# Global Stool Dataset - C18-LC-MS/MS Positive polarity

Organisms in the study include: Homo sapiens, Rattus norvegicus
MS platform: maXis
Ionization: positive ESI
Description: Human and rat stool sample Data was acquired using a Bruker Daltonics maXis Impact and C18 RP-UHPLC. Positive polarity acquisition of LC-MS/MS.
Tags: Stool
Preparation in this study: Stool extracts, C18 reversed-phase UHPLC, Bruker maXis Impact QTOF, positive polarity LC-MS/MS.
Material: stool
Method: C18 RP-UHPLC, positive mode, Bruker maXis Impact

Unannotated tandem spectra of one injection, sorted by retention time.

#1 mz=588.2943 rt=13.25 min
288.1466|26;289.1501|5;299.1383|6;301.1550|100;302.1576|16;588.2919|4

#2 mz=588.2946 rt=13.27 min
273.1230|3;288.1469|28;289.1499|7;299.1396|5;301.1555|100;302.1578|19;588.2922|5

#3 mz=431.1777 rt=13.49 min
121.0988|2;136.0193|2;151.0736|3;164.0837|3;173.0650|3;176.9911|2;179.1449|2;191.1066|3;243.0291|2;245.0319|2;246.9430|2;375.1258|3;402.1362|3;415.1466|8;415.2317|2;416.1554|5;416.2044|2;417.2015|3;418.1648|2;429.2780|2;429.3923|2;431.1774|100

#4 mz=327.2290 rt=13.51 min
54.9017|5;98.9866|6;100.9582|5;139.0402|5;173.1303|6;207.1205|6;210.8850|7;220.8683|9;230.9008|5;233.8995|9;235.8901|5;244.8856|5;245.8764|10;248.0405|5;262.9013|5;264.9066|5;279.9033|5;284.2946|5;285.2741|6;325.2218|9;325.3288|5;327.2301|100

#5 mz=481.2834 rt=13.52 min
113.1326|12;123.1174|13;132.0885|8;151.0137|12;157.0974|10;159.0592|10;165.0918|9;166.9923|11;193.2077|9;200.9284|10;229.0650|10;310.8972|8;345.1989|9;355.2086|9;356.7538|11;382.3478|8;389.2191|10;392.2996|8;439.2897|8;443.3067|10;479.2719|8;481.2825|100

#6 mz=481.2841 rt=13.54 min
140.0719|11;149.0295|8;165.1609|9;169.1079|9;176.0035|10;185.0512|9;207.0119|8;214.2555|8;216.9582|8;229.1494|8;261.0964|8;266.9358|10;275.1989|9;287.2753|9;299.1983|9;315.1808|9;326.3446|8;341.1927|12;345.1658|9;395.2462|8;479.3200|14;481.2841|100

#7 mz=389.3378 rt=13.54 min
61.0303|9;117.9889|10;121.0255|9;149.0237|100;151.1481|8;159.1120|8;160.1240|10;166.0895|9;167.0335|8;184.8917|12;188.0130|8;203.1832|8;243.1376|8;254.1320|8;287.1136|8;296.3376|9;321.2406|11;341.0605|10;342.2031|8;343.1487|8;356.0897|8;389.3368|46

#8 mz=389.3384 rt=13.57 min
95.0845|7;133.0681|12;149.0242|100;149.0854|8;150.0316|14;167.1440|8;175.1503|8;179.1183|9;184.8890|8;214.9368|8;215.1875|8;240.9204|10;241.0870|8;251.0457|8;262.8659|8;265.0555|11;265.1882|8;273.1090|8;283.1396|9;295.8041|9;347.2841|8;351.1743|12

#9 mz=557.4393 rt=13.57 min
131.0875|6;133.0704|6;158.9615|5;193.1221|5;212.0065|6;243.1748|5;255.2359|6;284.8144|5;310.8062|5;321.2441|5;323.1422|5;343.9077|6;363.1763|5;374.1024|5;389.0741|5;391.2807|6;406.1041|5;425.1818|6;491.3448|6;555.1761|6;555.4290|6;557.4393|100

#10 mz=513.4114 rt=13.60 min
109.0990|5;162.9101|6;190.8665|5;247.2586|5;250.8976|6;274.9681|4;283.2644|4;292.0793|4;303.1376|4;311.1848|5;331.2319|5;348.3268|6;350.2623|5;362.0332|5;367.7781|5;377.1729|4;383.2969|4;410.1519|5;417.1417|5;451.2520|4;473.2165|5;513.4112|100

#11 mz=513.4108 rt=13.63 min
149.0781|8;209.0762|9;234.8898|8;256.2608|7;261.1735|7;262.8595|7;267.1144|8;273.7828|7;273.9802|7;283.9362|8;309.8066|8;336.7973|11;365.2285|8;373.2302|16;403.2372|7;410.7157|7;451.7800|7;453.7866|8;459.7535|9;481.3718|7;491.4106|10;513.4114|100

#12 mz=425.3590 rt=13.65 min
133.0016|10;156.0354|10;158.9954|16;160.0007|14;167.0360|9;170.9918|16;173.0100|16;174.9891|12;178.0398|10;181.0494|13;184.9835|21;185.0118|12;187.0051|18;190.9991|10;209.0838|13;213.0343|13;213.0777|9;241.1579|10;267.0916|12;302.1794|10;339.1849|13;425.3603|100

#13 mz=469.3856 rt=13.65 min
95.0844|7;162.9052|8;171.0027|6;172.9891|6;185.1917|6;198.0787|7;219.0359|6;230.2458|6;242.9361|6;316.1590|6;319.2555|7;321.2440|6;336.8044|7;367.8084|7;378.7416|6;421.2845|6;425.1776|6;425.3197|7;446.5224|7;466.5379|10;467.5409|13;469.3847|100

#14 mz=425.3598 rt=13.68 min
100.9689|15;143.0176|18;144.9376|16;163.1463|13;167.0385|14;171.0338|14;173.0116|24;174.9951|33;185.0069|18;187.0006|21;189.0013|30;199.0001|19;200.0092|19;205.0175|16;237.1166|19;304.7683|14;309.8955|14;315.1348|15;339.1819|15;360.2140|15;423.2696|21;425.3587|100

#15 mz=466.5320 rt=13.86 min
98.1125|3;107.0882|3;133.1003|4;140.0688|3;189.0056|3;190.9983|4;207.2094|3;214.2535|6;215.2530|3;270.3175|9;271.1122|3;279.8747|3;289.2531|3;295.9612|3;298.3469|5;299.1365|3;299.3466|5;301.0579|3;350.8057|3;357.7158|3;426.4946|3;466.5333|100

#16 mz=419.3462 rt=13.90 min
62.0595|9;121.0311|7;148.9156|6;149.0236|100;149.0660|7;150.0275|16;151.0358|7;173.0180|8;174.9950|8;191.0396|6;213.1224|8;217.1867|7;221.1505|7;273.8159|7;283.1197|6;287.3159|7;345.3101|6;358.2950|7;373.3456|7;375.2541|8;417.2117|6;417.3694|39

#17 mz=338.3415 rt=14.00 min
107.9663|24;109.1016|28;113.9520|22;123.0853|26;128.9809|21;133.1025|28;137.1297|21;142.1277|27;143.0011|22;150.0432|24;152.0145|21;155.1380|21;160.0008|24;204.0086|20;271.1210|24;296.1701|24;296.2077|21;298.3105|30;312.3325|33;335.8532|23;336.3233|20;338.3393|100

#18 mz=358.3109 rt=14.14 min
99.0956|7;107.9663|7;109.1011|8;117.9566|8;125.0972|8;151.1483|7;160.1166|7;163.1085|7;171.9947|7;199.1490|7;201.0132|10;201.1738|8;245.0384|8;271.2204|8;273.1454|8;275.2420|9;293.2901|9;294.2065|7;311.1991|8;333.1704|7;344.2951|10;358.3116|100

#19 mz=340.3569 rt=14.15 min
102.0903|10;110.0958|7;111.1160|9;130.1199|14;137.0972|6;141.9975|5;144.1420|5;159.9908|5;166.1664|7;190.1642|5;217.2102|5;219.1480|5;225.1293|9;236.1988|5;237.1026|5;239.0730|6;250.1930|6;251.2127|6;297.1323|5;298.3041|6;338.3382|13;340.3568|100

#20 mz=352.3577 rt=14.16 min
90.0816|3;93.0699|3;98.0614|3;112.0777|3;144.1444|3;147.9929|3;149.0806|3;155.0811|3;172.1146|4;183.1634|3;195.0913|4;201.1456|3;204.0683|3;227.1410|3;264.1698|3;284.2985|3;286.2333|3;294.0940|3;335.2563|3;350.1919|4;350.2737|3;352.3578|100

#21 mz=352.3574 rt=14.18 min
142.1254|5;153.0555|7;153.1268|5;162.1376|5;174.0261|7;174.9503|5;177.0203|6;180.9801|5;184.8891|5;187.1476|5;211.1364|6;229.1187|5;230.1647|5;246.2377|6;269.2272|5;284.3012|8;298.3128|5;308.2919|5;310.3370|6;313.1658|5;350.1933|5;352.3563|100

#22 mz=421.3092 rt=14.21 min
151.1507|4;153.0638|4;158.0733|4;158.9616|4;158.9993|4;170.9942|6;173.0076|6;189.0069|6;201.1231|5;213.0394|7;225.1383|4;309.1850|12;310.1920|6;311.2026|5;364.7276|4;365.2484|42;366.2523|25;367.2530|4;369.3965|5;377.2234|5;419.2709|5;421.3103|100

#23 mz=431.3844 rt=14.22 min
137.0972|13;146.9815|14;152.1543|18;158.9631|14;165.0910|18;178.0904|15;188.0159|15;191.1029|11;192.9042|11;193.1886|14;199.0201|14;215.1469|12;245.1131|17;278.7985|12;289.2735|13;301.9693|12;321.0969|22;328.2328|12;371.1943|13;429.3117|14;429.3794|21;431.3830|100

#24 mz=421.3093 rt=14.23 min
145.0144|13;158.9949|8;170.9933|18;184.9826|11;185.0189|8;187.0224|8;190.0135|8;195.0719|7;213.0238|9;226.2342|8;234.1991|8;239.1099|8;241.0811|9;260.2077|9;309.1876|30;311.1934|9;352.6774|8;359.2101|10;365.2478|27;366.2520|19;389.8159|8;421.3127|100

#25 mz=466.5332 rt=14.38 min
115.0944|7;170.9920|8;174.9935|7;176.9911|14;186.1211|7;189.0044|8;199.0021|7;205.0351|7;207.0323|7;270.3114|9;285.1505|7;285.1841|7;297.1051|7;298.3565|7;327.1967|8;339.1988|9;340.1806|7;398.2838|9;442.1533|7;449.3336|7;464.3196|7;466.5343|100

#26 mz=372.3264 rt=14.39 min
129.0791|3;132.9216|3;164.0950|4;184.8919|3;190.9903|4;194.1126|3;198.1042|3;203.0361|3;203.0673|3;205.0407|3;220.1792|4;230.1453|4;243.1069|3;258.1833|3;287.1073|3;311.2203|3;311.7360|3;325.2091|4;329.2467|3;356.2920|6;358.3066|6;372.3268|100

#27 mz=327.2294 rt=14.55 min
98.0634|8;109.1095|10;115.9625|14;159.9783|10;186.2249|24;192.8709|10;204.0996|9;210.8817|17;215.8923|26;217.8851|18;221.8696|12;230.8689|12;230.9979|9;233.9006|41;238.8796|21;243.8874|29;245.8790|14;252.9069|12;253.9074|14;308.2781|11;325.2150|32;327.2299|100

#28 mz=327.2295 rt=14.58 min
158.9618|9;158.9918|6;192.8798|8;194.8694|8;199.0005|10;210.8824|10;212.8845|6;215.8872|13;217.0844|6;217.8968|7;220.8704|16;222.8666|13;228.9024|7;231.8615|8;233.8961|8;238.8810|12;243.8847|10;245.8808|9;261.8932|8;262.8985|6;325.2137|17;327.2290|100

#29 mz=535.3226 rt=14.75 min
144.9283|10;162.0466|14;187.0849|12;227.9686|11;265.2507|11;267.2772|12;289.8215|12;290.8105|11;291.8215|12;300.9823|12;309.8111|11;335.0781|11;336.8032|18;339.2938|12;363.7899|12;398.0852|10;408.7873|14;424.8155|12;425.8056|11;437.1973|11;471.7918|14;535.3239|100

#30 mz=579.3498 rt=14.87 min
140.0430|12;145.0024|11;186.0911|14;199.0032|10;227.1170|10;255.0583|9;272.8662|10;284.8281|13;296.1497|11;327.2288|12;328.2224|10;343.1233|10;343.1895|13;439.1694|11;460.2953|12;473.0786|10;507.2766|13;511.4078|13;534.2869|10;576.4573|12;577.3262|10;579.3528|100

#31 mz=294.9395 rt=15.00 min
88.0501|9;115.9634|100;116.9690|10;117.9593|88;119.8553|8;119.9541|52;128.9887|9;133.1003|8;133.9766|21;137.9643|8;151.1092|8;158.9618|23;185.9664|8;189.1924|8;197.9586|11;211.9459|14;226.0431|8;229.9578|33;231.9516|10;247.9691|19;254.2938|8;293.1902|9

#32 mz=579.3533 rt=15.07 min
148.0800|15;184.8891|11;195.0997|14;207.0893|11;278.1086|12;317.9929|11;327.2250|40;328.2400|11;329.2311|13;373.2421|11;378.4331|11;395.1439|13;411.1798|13;411.3367|12;423.1967|13;453.1969|13;472.8495|15;529.9631|13;533.3042|12;537.4666|12;577.3597|12;579.3482|100

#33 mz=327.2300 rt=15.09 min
115.9631|22;116.9738|8;126.9662|9;140.9832|8;202.8713|14;203.0305|9;210.8875|21;212.8778|16;215.8885|20;220.8705|13;228.8948|23;229.8894|7;230.8949|11;233.8991|21;235.8963|14;238.8807|9;243.8835|16;261.8934|9;263.8887|17;264.8844|9;325.2146|21;327.2295|100

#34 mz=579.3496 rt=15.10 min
170.9952|8;190.2383|11;214.0870|8;231.9505|11;254.1196|10;256.0594|8;283.1233|8;307.1519|8;314.2221|12;327.2371|8;332.1917|8;337.1845|10;343.2265|9;373.2407|11;391.2812|11;421.4403|12;446.1999|8;493.2283|11;563.3467|9;576.4719|9;577.1832|8;579.3477|100

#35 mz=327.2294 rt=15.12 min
115.9648|7;128.9668|7;158.9667|17;160.9931|7;184.8756|6;186.2200|8;187.9831|7;192.8745|13;210.8816|26;215.8896|19;217.8873|20;220.8697|7;221.8724|11;222.8647|8;233.8996|32;235.8959|17;238.8810|12;243.8850|14;244.8820|10;261.8931|14;325.2142|31;327.2289|100

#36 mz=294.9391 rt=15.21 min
86.0306|6;115.9643|100;117.8487|6;117.9594|63;119.9556|27;123.1175|6;126.9669|6;133.9736|10;135.9684|10;161.0006|6;162.0515|6;187.0739|6;187.9613|6;195.9724|6;211.9443|18;213.9433|6;215.8851|6;229.9560|14;233.9564|8;247.9651|6;293.1403|6;293.1894|6

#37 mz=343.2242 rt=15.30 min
58.9031|17;140.9715|15;144.0110|16;146.9768|14;149.1002|14;181.0873|10;200.1126|11;202.0066|13;217.8877|10;234.9002|11;247.9159|13;284.2115|11;285.2211|13;298.2198|10;299.1916|20;301.1789|10;325.2940|12;340.6685|12;341.1713|11;341.2044|20;341.2711|10;343.2248|100

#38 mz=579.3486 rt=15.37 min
181.0844|10;275.0374|10;301.1752|11;327.2163|11;327.2416|16;328.2326|14;335.1797|11;343.2151|20;345.1992|10;361.3113|12;362.2300|10;373.2382|11;374.2333|9;401.1883|12;408.2341|9;415.2845|11;427.3242|11;495.2430|11;497.3109|11;535.2612|12;577.2686|16;579.3489|100

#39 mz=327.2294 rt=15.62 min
116.9724|11;118.9709|11;121.0661|7;186.2216|11;194.8637|15;205.8582|9;212.8845|7;213.8821|8;215.8864|21;220.8680|19;222.8626|10;228.8951|14;230.8666|21;233.8988|38;238.8742|12;239.8850|8;243.8857|16;246.8872|11;253.9072|10;261.8992|11;325.2139|12;327.2296|100

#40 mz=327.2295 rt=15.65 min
115.9668|17;131.8968|9;192.8741|37;194.8697|16;210.8843|12;215.8887|13;217.8849|13;220.8693|15;221.8813|9;224.8658|8;228.8958|13;230.8698|16;233.8997|23;237.8964|8;238.8774|15;238.9101|9;239.8758|14;243.8841|12;245.8779|21;261.8933|11;325.2108|8;327.2296|100

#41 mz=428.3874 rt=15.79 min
138.8953|4;145.0163|4;167.0338|5;169.1524|4;172.9869|4;174.9874|6;189.0067|5;191.0728|6;193.1115|5;195.0617|4;197.0845|4;199.0291|5;206.8522|4;227.0317|4;273.2015|4;316.1986|5;328.2223|4;371.1448|4;386.2062|4;398.1926|4;425.4901|5;428.3879|100

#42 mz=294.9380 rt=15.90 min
114.0900|8;115.8740|9;115.9637|100;116.9684|17;117.9589|90;118.9702|8;119.9566|21;124.0058|9;125.9635|9;133.9752|11;139.9960|8;143.9822|7;158.0833|7;158.9671|10;211.9480|14;212.9566|9;213.9387|12;229.9586|37;231.9557|8;233.0597|7;235.2283|8;247.9692|17

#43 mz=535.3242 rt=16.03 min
109.1032|16;129.9884|15;174.9372|15;183.1015|14;205.1032|14;226.9612|17;239.1129|17;255.0541|15;265.2534|15;267.2643|14;308.8108|19;316.8029|13;338.8069|14;352.8266|13;363.7953|25;371.2248|24;379.8086|18;381.7990|15;387.1556|15;426.8032|16;455.9388|15;535.3253|100

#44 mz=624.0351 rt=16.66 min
393.9684|4;413.9767|3;475.9942|4;477.9887|7;540.0052|13;558.0178|5;622.0292|100;624.0334|3

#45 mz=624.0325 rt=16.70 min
393.9692|4;475.9934|4;477.9886|5;540.0066|13;558.0151|5;622.0289|100

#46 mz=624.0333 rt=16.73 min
393.9691|5;455.9857|3;475.9908|4;477.9879|5;540.0056|14;558.0161|5;622.0289|100

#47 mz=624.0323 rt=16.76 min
475.9924|4;477.9876|6;540.0041|13;558.0157|3;622.0293|100

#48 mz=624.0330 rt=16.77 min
393.9699|4;475.9931|3;477.9880|5;540.0044|12;558.0139|4;622.0289|100
